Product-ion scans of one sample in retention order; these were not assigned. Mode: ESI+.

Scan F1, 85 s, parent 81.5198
# peak_mz | RelativeIntensity
79.016 | 100
79.519 | 48
81.521 | 39

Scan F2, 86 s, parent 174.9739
# peak_mz | RelativeIntensity
131.918 | 25
134.936 | 39
134.996 | 25
135.049 | 30
136.075 | 34
151.985 | 46
156.960 | 39
158.009 | 37
158.965 | 36
174.973 | 100

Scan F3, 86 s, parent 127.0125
# peak_mz | RelativeIntensity
106.499 | 44
114.542 | 31
115.525 | 34
116.169 | 8
123.543 | 11
127.012 | 100

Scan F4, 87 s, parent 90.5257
# peak_mz | RelativeIntensity
79.017 | 53
79.030 | 28
88.001 | 37
88.023 | 100

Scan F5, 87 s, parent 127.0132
# peak_mz | RelativeIntensity
84.960 | 76
97.989 | 82
99.003 | 87
102.970 | 76
109.980 | 71
113.985 | 38
114.046 | 62
115.040 | 71
124.052 | 62
125.038 | 76
127.016 | 100

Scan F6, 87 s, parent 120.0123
# peak_mz | RelativeIntensity
97.028 | 44
103.047 | 39
120.010 | 100

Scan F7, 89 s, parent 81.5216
# peak_mz | RelativeIntensity
79.016 | 100

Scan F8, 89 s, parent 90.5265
# peak_mz | RelativeIntensity
79.017 | 62
82.020 | 42
88.025 | 100
88.091 | 8
88.937 | 14

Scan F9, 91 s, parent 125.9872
# peak_mz | RelativeIntensity
80.993 | 27
84.958 | 100
102.972 | 54
106.038 | 39
107.951 | 39
110.038 | 42
113.966 | 22
115.022 | 54
115.134 | 15

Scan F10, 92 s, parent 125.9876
# peak_mz | RelativeIntensity
83.992 | 12
84.957 | 84
99.005 | 42
102.968 | 60
102.986 | 51
106.995 | 35
115.048 | 50
118.007 | 57
120.977 | 13
124.052 | 100
125.987 | 35

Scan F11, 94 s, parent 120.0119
# peak_mz | RelativeIntensity
120.014 | 100

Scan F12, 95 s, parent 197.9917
# peak_mz | RelativeIntensity
83.099 | 30
97.990 | 19
108.958 | 37
128.951 | 27
129.014 | 33
136.045 | 36
137.077 | 40
156.964 | 38
158.002 | 53
158.988 | 33
161.132 | 32
174.973 | 100
174.995 | 21
175.978 | 30
181.986 | 24
184.128 | 36

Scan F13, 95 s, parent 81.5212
# peak_mz | RelativeIntensity
79.017 | 100

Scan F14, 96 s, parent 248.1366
# peak_mz | RelativeIntensity
82.031 | 20
106.947 | 13
124.989 | 19
135.054 | 100
136.054 | 28
136.074 | 79
136.949 | 14
137.056 | 23
137.077 | 19
150.908 | 20
154.084 | 27
177.067 | 20
216.969 | 16
220.936 | 14
226.951 | 14
232.071 | 17
232.110 | 22
245.107 | 16

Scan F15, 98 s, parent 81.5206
# peak_mz | RelativeIntensity
79.018 | 100

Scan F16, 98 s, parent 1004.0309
# peak_mz | RelativeIntensity
332.003 | 25
580.773 | 21
615.692 | 14
675.204 | 27
714.701 | 20
757.717 | 18
762.663 | 19
794.505 | 20
807.999 | 7
835.760 | 15
848.655 | 20
861.058 | 20
885.797 | 30
943.992 | 100
944.115 | 19
944.610 | 10
944.987 | 20
993.781 | 10

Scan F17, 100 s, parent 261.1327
# peak_mz | RelativeIntensity
113.059 | 37
196.919 | 34
203.927 | 36
218.922 | 41
225.931 | 39
236.943 | 39
238.010 | 35
261.129 | 100

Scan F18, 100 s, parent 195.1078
# peak_mz | RelativeIntensity
134.938 | 21
135.051 | 100
135.082 | 10
135.123 | 10
136.031 | 19
136.076 | 47
152.953 | 39
154.042 | 24
156.971 | 31
170.113 | 38
175.970 | 26

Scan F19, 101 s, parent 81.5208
# peak_mz | RelativeIntensity
79.016 | 100

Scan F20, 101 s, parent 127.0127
# peak_mz | RelativeIntensity
84.957 | 74
101.030 | 100
102.966 | 41
115.038 | 50
116.024 | 39
124.048 | 41

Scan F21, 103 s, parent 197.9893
# peak_mz | RelativeIntensity
135.112 | 34
147.029 | 11
156.962 | 75
157.954 | 25
158.969 | 48
162.937 | 31
174.973 | 100
175.111 | 16
175.983 | 26
176.010 | 33
176.974 | 41
180.944 | 18
186.035 | 48
188.029 | 33
197.986 | 49

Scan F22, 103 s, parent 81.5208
# peak_mz | RelativeIntensity
79.017 | 100
79.516 | 26

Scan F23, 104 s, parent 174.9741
# peak_mz | RelativeIntensity
97.992 | 25
116.000 | 29
128.105 | 20
132.004 | 22
135.049 | 23
136.071 | 26
148.032 | 40
154.071 | 24
156.959 | 29
156.964 | 32
158.003 | 49
174.974 | 100

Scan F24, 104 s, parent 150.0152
# peak_mz | RelativeIntensity
94.749 | 31
106.473 | 28
128.015 | 32
132.002 | 27
150.011 | 100

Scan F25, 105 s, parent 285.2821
# peak_mz | RelativeIntensity
170.159 | 52
180.952 | 44
201.184 | 52
227.155 | 34
228.082 | 46
242.904 | 62
243.230 | 100
254.318 | 22
261.904 | 74
269.849 | 25

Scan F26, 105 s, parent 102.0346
# peak_mz | RelativeIntensity
79.018 | 49
79.889 | 16
88.022 | 100
89.026 | 16
91.021 | 17
94.069 | 7
97.028 | 46
98.026 | 19
100.033 | 18

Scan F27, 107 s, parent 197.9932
# peak_mz | RelativeIntensity
134.943 | 25
135.941 | 9
138.949 | 23
156.958 | 30
162.009 | 31
174.974 | 100
175.970 | 13
176.015 | 26
176.966 | 17
178.114 | 25
192.984 | 43
195.012 | 11

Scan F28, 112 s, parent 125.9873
# peak_mz | RelativeIntensity
84.959 | 81
93.025 | 96
97.988 | 98
100.072 | 82
102.972 | 67
103.031 | 100
115.027 | 81
116.026 | 74

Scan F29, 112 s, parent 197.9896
# peak_mz | RelativeIntensity
81.031 | 36
84.990 | 41
103.097 | 5
106.990 | 43
112.023 | 35
116.977 | 36
130.962 | 44
133.829 | 5
138.951 | 40
156.826 | 39
156.963 | 79
158.009 | 20
158.959 | 44
174.968 | 100
175.009 | 48
192.980 | 25
194.987 | 20
197.989 | 38

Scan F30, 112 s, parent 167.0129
# peak_mz | RelativeIntensity
84.955 | 40
84.968 | 45
125.986 | 100
162.001 | 33

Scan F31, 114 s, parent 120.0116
# peak_mz | RelativeIntensity
78.985 | 33
96.996 | 31
97.026 | 9
109.037 | 30
120.012 | 100

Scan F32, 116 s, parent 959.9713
# peak_mz | RelativeIntensity
337.026 | 8
425.989 | 8
454.847 | 8
498.981 | 10
507.987 | 11
678.810 | 9
714.764 | 8
731.160 | 13
788.277 | 8
802.006 | 6
816.177 | 8
822.114 | 10
825.951 | 7
829.791 | 6
898.295 | 8
941.037 | 10
958.019 | 10
959.959 | 100

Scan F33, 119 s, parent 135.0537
# peak_mz | RelativeIntensity
91.054 | 17
116.979 | 7
127.088 | 5
131.001 | 6
135.053 | 100

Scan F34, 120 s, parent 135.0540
# peak_mz | RelativeIntensity
97.990 | 8
112.029 | 11
116.028 | 10
116.932 | 6
135.054 | 100

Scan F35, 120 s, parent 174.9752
# peak_mz | RelativeIntensity
106.995 | 34
125.985 | 38
137.952 | 5
150.013 | 23
156.961 | 25
158.002 | 38
160.033 | 20
160.098 | 26
160.192 | 19
174.971 | 100

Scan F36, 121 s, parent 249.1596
# peak_mz | RelativeIntensity
174.063 | 45
189.053 | 26
208.051 | 33
210.901 | 11
229.075 | 26
249.157 | 100

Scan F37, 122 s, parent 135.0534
# peak_mz | RelativeIntensity
83.014 | 12
92.948 | 10
102.990 | 11
113.037 | 15
115.970 | 15
125.002 | 12
126.982 | 13
135.052 | 100

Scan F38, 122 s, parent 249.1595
# peak_mz | RelativeIntensity
107.931 | 23
109.103 | 75
117.091 | 100
170.954 | 62
210.139 | 86
224.874 | 79
230.072 | 61

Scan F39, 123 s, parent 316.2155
# peak_mz | RelativeIntensity
91.978 | 19
98.038 | 21
105.956 | 21
116.947 | 23
149.067 | 28
159.064 | 27
172.978 | 20
176.086 | 21
191.936 | 26
216.118 | 35
217.125 | 25
251.043 | 23
257.245 | 20
273.284 | 17
296.934 | 21
308.953 | 17
314.264 | 19
316.214 | 100

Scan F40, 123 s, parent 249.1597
# peak_mz | RelativeIntensity
132.007 | 27
135.056 | 49
136.073 | 34
137.058 | 21
140.951 | 37
152.948 | 34
178.061 | 20
213.105 | 28
214.982 | 5
221.102 | 39
223.956 | 24
226.978 | 20
232.083 | 33
249.160 | 100

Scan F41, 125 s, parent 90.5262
# peak_mz | RelativeIntensity
79.017 | 55
79.079 | 8
80.293 | 19
80.457 | 25
88.022 | 100
88.220 | 8
90.527 | 21

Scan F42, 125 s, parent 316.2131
# peak_mz | RelativeIntensity
149.059 | 83
155.021 | 57
159.068 | 83
176.094 | 43
216.121 | 31
242.152 | 67
273.070 | 100
285.840 | 46
290.933 | 67
293.098 | 100

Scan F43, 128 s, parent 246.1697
# peak_mz | RelativeIntensity
109.099 | 36
131.991 | 8
135.052 | 52
135.079 | 37
142.015 | 25
147.111 | 22
173.981 | 28
191.911 | 27
202.116 | 51
225.172 | 14
233.068 | 34
246.168 | 100

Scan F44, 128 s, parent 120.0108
# peak_mz | RelativeIntensity
77.560 | 4
98.288 | 4
107.493 | 21
108.537 | 39
120.010 | 100

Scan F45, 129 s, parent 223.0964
# peak_mz | RelativeIntensity
97.048 | 31
101.951 | 30
109.097 | 30
131.970 | 37
134.941 | 32
140.984 | 52
141.958 | 76
149.996 | 53
159.978 | 33
181.981 | 31
182.961 | 25
187.206 | 28
198.959 | 31
205.150 | 34
216.967 | 36
223.097 | 100

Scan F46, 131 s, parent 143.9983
# peak_mz | RelativeIntensity
84.957 | 41
102.972 | 38
116.002 | 26
121.968 | 32
122.018 | 65
122.058 | 46
125.060 | 27
126.000 | 34
133.014 | 26
133.979 | 42
144.001 | 100

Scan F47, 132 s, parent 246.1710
# peak_mz | RelativeIntensity
84.964 | 46
85.029 | 43
86.094 | 39
134.825 | 20
135.053 | 34
187.097 | 43
204.017 | 29
205.030 | 26
215.060 | 26
217.268 | 11
246.170 | 100

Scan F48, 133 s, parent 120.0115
# peak_mz | RelativeIntensity
84.959 | 40
96.994 | 35
97.012 | 47
102.018 | 38
113.968 | 31
117.043 | 44
120.013 | 100

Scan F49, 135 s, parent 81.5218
# peak_mz | RelativeIntensity
79.019 | 100
79.518 | 83
81.519 | 50

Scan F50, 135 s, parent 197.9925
# peak_mz | RelativeIntensity
90.980 | 36
101.947 | 48
113.963 | 28
138.965 | 29
153.125 | 33
156.048 | 38
156.966 | 48
158.002 | 46
158.973 | 38
162.939 | 44
174.042 | 50
174.973 | 100
176.010 | 36
176.972 | 40
181.951 | 37
192.978 | 28

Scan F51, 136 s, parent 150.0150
# peak_mz | RelativeIntensity
108.995 | 53
117.975 | 34
118.003 | 20
122.025 | 21
128.013 | 38
131.961 | 38
132.000 | 100
136.991 | 37
142.006 | 15
150.016 | 50

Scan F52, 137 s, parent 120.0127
# peak_mz | RelativeIntensity
96.997 | 27
102.028 | 34
108.038 | 29
116.137 | 32
120.013 | 100

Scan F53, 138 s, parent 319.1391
# peak_mz | RelativeIntensity
102.092 | 68
124.121 | 64
187.114 | 100
188.108 | 53
193.017 | 80
199.029 | 66
217.914 | 47
230.075 | 54
233.078 | 80
254.858 | 92
256.034 | 71
261.140 | 71
262.142 | 61
275.197 | 64
282.902 | 56
296.903 | 64
317.201 | 61
317.226 | 75

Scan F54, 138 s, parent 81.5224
# peak_mz | RelativeIntensity
79.018 | 100

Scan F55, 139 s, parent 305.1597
# peak_mz | RelativeIntensity
137.057 | 15
138.062 | 10
153.017 | 12
181.067 | 10
206.134 | 13
227.893 | 10
236.910 | 10
245.921 | 15
247.864 | 10
259.063 | 16
263.200 | 11
263.897 | 13
273.028 | 15
286.930 | 11
299.913 | 12
303.149 | 10
303.175 | 14
305.157 | 100

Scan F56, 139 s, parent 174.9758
# peak_mz | RelativeIntensity
106.992 | 93
116.977 | 66
128.990 | 75
129.125 | 86
135.047 | 66
143.999 | 66
153.039 | 21
156.102 | 100
156.953 | 66
158.008 | 95
165.857 | 23
174.977 | 45

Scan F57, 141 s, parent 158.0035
# peak_mz | RelativeIntensity
106.991 | 100
113.025 | 43
116.977 | 36
124.998 | 18
126.044 | 47
133.977 | 43
142.991 | 45
153.953 | 17
158.003 | 27

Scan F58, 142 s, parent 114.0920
# peak_mz | RelativeIntensity
86.063 | 32
90.020 | 28
112.035 | 40
114.094 | 100

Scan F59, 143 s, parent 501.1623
# peak_mz | RelativeIntensity
137.056 | 24
153.051 | 28
192.032 | 31
238.102 | 36
256.993 | 29
281.135 | 17
296.297 | 17
336.928 | 24
353.193 | 29
379.827 | 29
386.120 | 26
388.963 | 31
414.119 | 17
430.149 | 33
433.427 | 22
451.486 | 27
497.827 | 26
501.159 | 100

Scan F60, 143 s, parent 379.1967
# peak_mz | RelativeIntensity
97.967 | 10
103.033 | 65
109.058 | 10
265.103 | 50
271.089 | 65
293.071 | 47
312.205 | 89
318.236 | 50
330.978 | 47
331.220 | 35
349.372 | 97
354.409 | 23
354.829 | 32
355.072 | 90
355.188 | 50
357.155 | 100
359.271 | 61
377.253 | 21

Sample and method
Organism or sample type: Homo sapiens
Mass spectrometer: maXis
Clinical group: healthy
Material: hand skin swab
Method: C18 reverse phase, ESI positive, maXis
Extract: ethanol-water (1:1)
Title: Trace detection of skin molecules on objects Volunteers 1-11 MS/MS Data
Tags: proteomics
